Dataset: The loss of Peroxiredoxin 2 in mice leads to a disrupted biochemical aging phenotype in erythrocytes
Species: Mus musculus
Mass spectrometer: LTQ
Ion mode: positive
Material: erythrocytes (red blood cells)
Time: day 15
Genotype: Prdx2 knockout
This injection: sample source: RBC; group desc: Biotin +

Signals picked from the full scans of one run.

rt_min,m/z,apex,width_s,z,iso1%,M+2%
5.56,434.8,1.9e4,2,-,-,-
5.56,797.5,1.6e4,3,-,-,-
5.56,765.6,1.3e4,3,-,-,-
5.56,668.6,1.1e4,2,-,-,-
5.57,792.6,6.6e4,4,1,33,-
5.57,346.1,5.0e4,7,-,-,-
5.57,826.5,4.6e4,2,-,-,-
5.57,447.4,3.7e4,2,-,-,-
5.57,160.3,2.5e4,12,-,-,-
5.57,795.0,2.4e4,2,-,-,-
5.57,508.4,1.9e4,3,-,-,-
5.57,814.4,1.8e4,2,-,-,-
5.57,841.6,1.6e4,2,-,-,-
5.57,786.0,1.2e4,2,-,-,-
5.58,706.5,3.3e4,7,-,-,-
5.58,270.4,3.2e4,2,-,-,-
5.58,781.6,1.3e4,3,-,-,-
5.59,694.7,4.0e4,2,1,41,-
5.59,697.0,1.5e4,2,-,-,-
5.60,730.8,3.8e4,4,-,-,-
5.60,650.5,3.3e4,4,1,31,-
5.60,802.4,1.5e4,6,-,-,-
5.62,679.4,1.2e4,2,-,-,-
5.62,714.6,3.5e4,3,1,66,-
5.63,692.2,3.4e4,7,1,63,-
5.63,730.0,3.0e4,5,-,-,-
5.63,570.4,1.7e4,2,-,-,-
5.63,914.3,1.3e4,3,-,-,-
5.63,798.9,1.2e4,2,-,-,-
5.64,498.0,6.7e4,2,1,34,-
5.64,791.3,3.8e4,4,-,-,-
5.64,526.3,3.3e4,2,1,44,-
5.64,708.5,2.1e4,2,-,-,-
5.64,803.2,1.7e4,2,-,-,-
5.64,172.3,3.4e4,11,-,-,-
5.64,764.4,3.1e4,4,1,51,-
5.64,158.2,1.7e4,5,-,-,-
5.64,898.7,1.6e4,2,-,-,-
5.64,787.8,1.4e4,3,-,-,-
5.64,800.8,1.3e4,2,-,-,-
